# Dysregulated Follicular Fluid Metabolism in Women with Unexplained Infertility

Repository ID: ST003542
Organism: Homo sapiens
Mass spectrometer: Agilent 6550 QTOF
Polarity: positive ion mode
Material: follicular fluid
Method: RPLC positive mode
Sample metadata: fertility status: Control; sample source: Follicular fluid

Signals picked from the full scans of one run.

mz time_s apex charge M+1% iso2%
169.046 13 3.6e2 - - -
284.928 14 3.6e2 - - -
182.076 14 3.3e2 - - -
235.068 15 7.8e2 - - -
161.069 15 7.0e2 - - -
138.024 15 3.4e2 - - -
110.974 15 3.2e2 - - -
157.970 16 5.2e2 - - -
148.002 16 4.9e2 - - -
235.092 17 6.7e2 - - -
158.071 17 5.3e2 - - -
203.047 17 5.2e2 - - -
188.087 17 3.5e2 - - -
236.127 17 3.0e2 - - -
222.111 21 8.7e2 - - -
304.905 21 5.1e2 - - -
131.987 21 5.0e2 - - -
370.709 21 5.0e2 - - -
219.097 21 4.4e2 - - -
225.145 21 4.0e2 - - -
322.046 21 4.0e2 - - -
188.981 21 3.7e2 - - -
173.012 22 8.1e2 - - -
256.046 22 6.2e2 - - -
174.072 22 5.7e2 - - -
240.050 22 5.7e2 - - -
221.074 22 5.0e2 - - -
143.081 22 3.0e2 - - -
119.104 23 2.1e3 - - -
195.086 23 1.5e3 - - -
131.049 23 3.9e2 - - -
233.112 23 3.6e2 - - -
241.046 24 5.6e2 - - -
249.069 24 5.5e2 - - -
182.061 24 5.1e2 - - -
259.080 24 4.5e2 - - -
100.531 24 4.4e2 - - -
237.108 24 4.4e2 - - -
128.141 24 3.3e2 - - -
252.797 25 5.1e2 - - -
129.969 25 5.1e2 - - -
194.009 25 5.0e2 - - -
149.940 25 4.3e2 - - -
312.770 25 3.9e2 - - -
126.089 25 3.9e2 - - -
155.068 26 7.0e2 - - -
158.016 26 5.5e2 - - -
207.061 26 4.7e2 - - -
160.971 26 3.8e2 - - -
145.997 26 3.8e2 - - -
185.996 26 3.7e2 - - -
259.052 27 7.1e2 - - -
241.953 27 4.9e2 - - -
219.113 27 4.5e2 - - -
177.125 27 4.4e2 - - -
189.088 27 3.7e2 - - -
420.653 27 3.3e2 - - -
246.074 27 3.3e2 - - -
221.151 27 3.0e2 - - -
159.064 28 5.1e2 - - -
250.984 28 5.0e2 - - -
196.064 28 4.5e2 - - -
132.900 28 4.2e2 - - -
269.060 28 4.2e2 - - -
237.063 28 4.1e2 - - -
923.003 28 3.0e2 - - -
118.063 31 7.4e2 - - -
146.070 31 7.1e2 - - -
119.566 31 4.5e2 - - -
101.058 31 4.5e2 - - -
178.105 31 4.3e2 - - -
285.053 31 3.9e2 - - -
197.076 32 5.9e2 - - -
253.103 32 5.2e2 - - -
135.964 32 4.2e2 - - -
175.113 32 3.9e2 - - -
128.057 33 1.2e3 - - -
215.014 33 5.2e2 - - -
106.064 33 4.7e2 - - -
140.960 33 4.2e2 - - -
149.943 33 3.5e2 - - -
343.963 33 3.4e2 - - -
124.083 33 3.2e2 - - -
147.049 34 1.4e3 - - -
120.090 34 8.1e2 - - -
189.018 34 7.9e2 - - -
223.128 34 5.3e2 - - -
190.123 34 5.1e2 - - -
211.083 34 5.1e2 - - -
243.081 34 4.4e2 - - -
542.587 34 4.2e2 - - -
179.139 34 3.6e2 - - -
145.099 34 3.6e2 - - -
148.001 34 3.4e2 - - -
120.030 34 3.3e2 - - -
181.067 35 9.7e2 - - -
114.059 35 6.3e2 - - -
277.972 35 4.8e2 - - -
249.108 35 4.1e2 - - -
101.992 35 4.1e2 - - -
105.041 35 3.7e2 - - -
157.050 36 7.6e2 - - -
239.012 36 6.4e2 - - -
173.016 36 5.7e2 - - -
208.130 36 4.8e2 - - -
284.930 36 4.6e2 - - -
223.091 36 4.3e2 - - -
334.906 36 4.2e2 - - -
246.073 36 3.8e2 - - -
156.100 36 3.7e2 - - -
258.926 36 3.7e2 - - -
438.833 36 3.4e2 - - -
219.019 36 3.3e2 - - -
115.037 37 4.2e2 - - -
236.067 37 4.1e2 - - -
482.631 37 3.9e2 - - -
205.080 37 3.9e2 - - -
196.859 37 3.7e2 - - -
429.366 37 3.1e2 - - -
174.056 38 7.8e2 - - -
201.099 38 6.6e2 - - -
229.010 38 5.6e2 - - -
165.017 38 4.9e2 - - -
292.944 38 4.3e2 - - -
112.968 39 9.3e2 - - -
241.044 39 5.9e2 - - -
310.306 39 5.6e2 - - -
287.050 39 5.5e2 - - -
225.145 39 4.2e2 - - -
154.130 39 4.1e2 - - -
167.068 42 7.9e2 - - -
203.046 42 5.4e2 - - -
135.966 42 4.2e2 - - -
304.905 42 3.5e2 - - -
164.067 42 3.1e2 - - -
201.070 43 8.1e2 - - -
195.133 43 6.9e2 - - -
236.064 43 4.4e2 - - -
370.711 43 3.4e2 - - -
372.732 43 3.1e2 - - -
536.568 43 3.0e2 - - -
300.286 43 2.6e2 - - -
181.065 44 7.5e2 - - -
149.942 44 5.6e2 - - -
231.050 44 5.6e2 - - -
191.102 44 4.7e2 - - -
542.587 44 3.9e2 - - -
144.980 45 4.9e2 - - -
183.911 45 3.6e2 - - -
145.998 45 2.9e2 - - -
100.048 46 5.9e2 - - -
182.064 46 4.3e2 - - -
254.084 46 3.7e2 - - -
237.107 46 3.5e2 - - -
145.101 46 3.5e2 - - -
596.525 46 2.8e2 - - -
136.037 47 5.7e2 - - -
183.099 47 4.8e2 - - -
198.120 50 4.1e2 - - -
149.997 50 3.9e2 - - -
255.155 50 3.6e2 - - -
420.656 50 3.5e2 - - -
120.088 51 8.9e2 - - -
164.052 51 6.0e2 - - -
109.026 51 5.6e2 - - -
312.772 51 3.7e2 - - -
391.280 51 3.5e2 - - -
103.053 51 3.2e2 - - -
252.105 54 5.6e2 - - -
251.086 55 5.5e2 - - -
255.103 55 3.9e2 - - -
277.974 55 3.4e2 - - -
275.976 55 3.3e2 - - -
123.041 58 2.6e3 - - -
156.975 58 2.4e3 - - -
154.986 58 1.3e3 - - -
243.104 62 8.5e3 - - -
206.099 66 1.0e4 - - -
342.135 66 6.4e3 - - -
435.013 70 1.4e4 - - -
317.117 70 7.0e3 - - -
178.056 70 5.5e3 - - -
191.074 70 3.9e3 - - -
164.027 70 3.6e3 - - -
219.079 70 3.3e3 - - -
200.039 70 2.8e3 - - -
311.068 70 2.6e3 - - -
127.071 70 1.9e3 - - -
291.068 73 1.3e4 1 16 -
157.131 73 1.2e4 - - -
110.070 73 1.1e4 - - -
398.982 73 1.0e4 - - -
617.075 73 6.4e3 - - -
551.144 73 6.4e3 - - -
717.018 73 6.1e3 - - -
151.046 73 4.5e3 - - -
147.111 73 4.2e3 - - -
776.973 73 4.2e3 - - -
189.131 73 3.7e3 - - -
451.115 73 3.5e3 - - -
